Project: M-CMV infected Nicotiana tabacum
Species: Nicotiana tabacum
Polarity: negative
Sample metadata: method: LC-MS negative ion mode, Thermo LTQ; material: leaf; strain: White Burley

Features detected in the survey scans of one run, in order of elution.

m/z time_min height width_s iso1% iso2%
111.1 0.10 1.0e3 6 - -
96.2 0.22 1.3e3 17 - -
88.2 0.47 1.9e3 22 - -
228.9 0.47 5.4e2 8 - -
618.9 0.55 7.5e2 3 - -
405.1 0.55 2.7e3 2 29 -
219.0 0.55 1.5e3 2 - -
205.0 0.55 1.4e3 2 - -
246.9 0.55 1.0e3 2 18 -
381.1 0.55 9.0e2 2 - -
408.2 0.56 3.4e3 2 - -
390.1 0.56 3.3e3 1 - -
426.2 0.56 1.7e3 3 - -
85.1 0.56 1.5e3 2 - -
638.3 0.56 1.1e3 2 - -
421.0 0.56 5.1e2 3 - -
451.1 0.58 1.5e3 3 - -
233.9 0.59 9.9e2 2 - -
330.9 0.59 5.8e2 2 - -
332.0 0.60 3.8e3 4 - -
300.1 0.60 1.8e3 3 - -
350.1 0.61 3.5e3 4 - -
142.0 0.61 1.8e3 2 - -
565.0 0.61 4.2e3 4 - -
290.0 0.62 4.3e3 2 - -
293.0 0.62 4.1e3 4 - -
496.0 0.62 4.0e3 2 - -
423.1 0.62 3.7e3 3 - -
493.9 0.62 3.6e3 3 - -
241.0 0.62 3.5e3 3 - -
151.0 0.62 3.5e3 2 - -
306.1 0.62 3.1e3 6 - -
174.0 0.62 3.1e3 1 - -
460.0 0.62 2.7e3 3 - -
406.0 0.62 2.6e3 3 - -
422.6 0.62 2.5e3 3 - -
480.0 0.62 2.5e3 2 - -
420.9 0.62 2.5e3 6 - -
390.0 0.62 2.0e3 2 - -
622.9 0.63 4.4e3 2 - -
291.0 0.63 4.3e3 3 - -
469.0 0.63 4.0e3 3 - -
596.9 0.63 4.0e3 3 - -
256.1 0.63 3.9e3 2 - -
436.1 0.63 3.8e3 3 - -
461.9 0.63 3.7e3 3 - -
600.8 0.63 3.7e3 4 - -
443.0 0.63 3.7e3 6 - -
575.1 0.63 3.7e3 3 - -
478.9 0.63 3.6e3 3 - -
614.8 0.63 3.6e3 2 - -
595.0 0.63 3.6e3 4 - -
484.8 0.63 3.6e3 4 - -
204.0 0.63 3.5e3 3 - -
652.0 0.63 3.4e3 4 - -
655.9 0.63 3.3e3 4 - -
323.0 0.63 3.2e3 2 - -
469.9 0.63 3.1e3 6 - -
606.9 0.63 3.1e3 3 - -
258.0 0.63 3.1e3 3 - -
452.0 0.63 3.1e3 2 - -
498.0 0.63 3.0e3 3 - -
578.8 0.63 3.0e3 3 - -
538.0 0.63 3.0e3 3 - -
420.0 0.63 3.0e3 3 - -
417.9 0.63 2.9e3 5 - -
473.9 0.63 2.9e3 4 - -
450.8 0.63 2.9e3 4 - -
294.0 0.63 2.8e3 3 - -
721.9 0.63 2.8e3 7 - -
280.0 0.63 2.7e3 3 - -
662.9 0.63 2.7e3 3 - -
525.8 0.63 2.7e3 7 - -
389.1 0.63 2.7e3 1 - -
797.3 0.63 2.6e3 3 - -
693.7 0.63 2.6e3 6 - -
508.9 0.63 2.6e3 3 - -
644.8 0.63 2.6e3 3 - -
520.9 0.63 2.6e3 3 - -
587.9 0.63 2.6e3 6 - -
416.0 0.63 2.6e3 7 - -
748.8 0.63 2.6e3 4 - -
355.1 0.63 2.5e3 2 - -
317.1 0.63 2.5e3 2 - -
403.0 0.63 2.5e3 2 - -
576.9 0.63 2.5e3 5 - -
435.1 0.63 2.5e3 1 - -
488.9 0.63 2.5e3 3 - -
595.9 0.63 2.5e3 2 - -
536.9 0.63 2.4e3 3 - -
692.7 0.63 2.4e3 6 - -
619.9 0.63 2.3e3 2 - -
652.9 0.63 2.3e3 3 - -
417.0 0.63 2.3e3 2 - -
572.0 0.63 2.2e3 3 - -
729.7 0.63 2.2e3 7 - -
536.0 0.63 2.2e3 9 - -
395.0 0.63 2.2e3 3 - -
397.1 0.63 2.2e3 1 - -
512.0 0.63 2.1e3 6 - -
559.8 0.63 2.0e3 2 - -
836.8 0.63 2.0e3 3 - -
593.9 0.63 1.9e3 3 - -
183.0 0.63 4.1e3 2 - -
522.9 0.63 3.7e3 2 - -
612.9 0.63 3.4e3 5 - -
524.0 0.63 3.3e3 2 - -
551.8 0.63 2.8e3 4 - -
273.0 0.63 2.7e3 2 - -
752.7 0.63 2.7e3 3 - -
476.9 0.63 2.6e3 2 - -
586.9 0.63 2.6e3 6 - -
763.7 0.63 2.5e3 3 - -
724.1 0.63 2.5e3 3 - -
857.9 0.63 2.5e3 4 - -
178.0 0.63 2.5e3 2 - -
717.7 0.63 2.5e3 5 - -
759.7 0.63 2.4e3 3 - -
691.9 0.63 2.4e3 2 - -
643.9 0.63 2.4e3 3 - -
761.8 0.63 2.3e3 3 - -
800.7 0.63 2.3e3 3 82 -
685.0 0.63 2.2e3 3 - -
831.8 0.63 2.2e3 3 - -
553.9 0.63 2.2e3 3 - -
598.8 0.63 2.1e3 8 - -
660.9 0.63 2.0e3 5 - -
577.8 0.63 1.8e3 3 - -
989.4 0.63 1.8e3 3 - -
637.3 0.63 1.6e3 2 - -
740.7 0.64 3.2e3 4 - -
679.7 0.64 3.1e3 3 - -
665.9 0.64 3.0e3 5 - -
176.0 0.64 2.9e3 3 - -
715.7 0.64 2.5e3 5 - -
785.2 0.64 2.3e3 5 - -
738.4 0.64 2.2e3 3 - -
919.5 0.64 2.1e3 2 - -
282.0 0.64 1.9e3 3 - -
889.8 0.64 1.9e3 3 - -
618.1 0.64 1.9e3 8 - -
616.9 0.64 1.8e3 7 - -
373.9 0.64 1.7e3 2 - -
599.9 0.64 1.7e3 3 - -
871.6 0.65 4.6e3 2 - -
539.8 0.65 4.6e3 3 - -
538.8 0.65 4.5e3 3 - -
541.8 0.65 4.4e3 3 - -
804.6 0.65 4.0e3 2 - -
549.8 0.65 3.5e3 4 - -
642.7 0.65 3.5e3 2 - -
942.5 0.65 3.1e3 2 - -
639.8 0.65 2.9e3 5 - -
969.7 0.65 2.9e3 2 - -
708.7 0.65 2.8e3 3 - -
475.8 0.65 2.7e3 3 - -
846.7 0.65 2.7e3 3 - -
841.4 0.65 2.5e3 3 - -
949.4 0.65 2.4e3 2 - -
318.9 0.65 2.3e3 8 - -
700.8 0.65 2.3e3 3 - -
614.0 0.65 2.3e3 4 - -
904.4 0.65 2.2e3 3 - -
946.1 0.65 1.9e3 3 - -
826.8 0.65 1.8e3 3 - -
876.7 0.65 1.8e3 3 - -
929.5 0.65 1.7e3 4 - -
319.9 0.66 4.4e3 3 - -
462.8 0.66 4.4e3 2 - -
974.6 0.66 3.7e3 3 - -
601.7 0.66 3.6e3 3 - -
842.6 0.66 3.5e3 3 - -
908.5 0.66 3.5e3 2 - -
701.7 0.66 3.2e3 4 - -
809.6 0.66 3.1e3 3 - -
799.8 0.66 3.1e3 3 - -
607.9 0.66 3.0e3 3 - -
661.9 0.66 2.9e3 4 - -
728.8 0.66 2.8e3 2 - -
926.5 0.66 2.7e3 3 - -
753.7 0.66 2.6e3 3 75 -
697.9 0.66 2.4e3 3 - -
751.8 0.66 2.4e3 4 - -
870.7 0.66 2.3e3 3 - -
764.8 0.66 2.2e3 3 - -
875.3 0.66 2.2e3 2 - -
709.8 0.66 2.2e3 4 - -
733.8 0.66 2.2e3 2 - -
735.6 0.66 2.1e3 3 - -
779.3 0.66 1.9e3 3 - -
756.6 0.66 1.6e3 5 - -
689.7 0.66 4.5e3 4 - -
499.7 0.66 4.1e3 3 - -
789.6 0.66 3.8e3 1 80 -
810.4 0.66 3.6e3 3 - -
688.7 0.66 3.5e3 2 - -
726.7 0.66 3.1e3 4 - -
487.9 0.66 2.9e3 5 - -
730.8 0.66 2.6e3 3 56 -
671.8 0.66 2.5e3 4 68 -
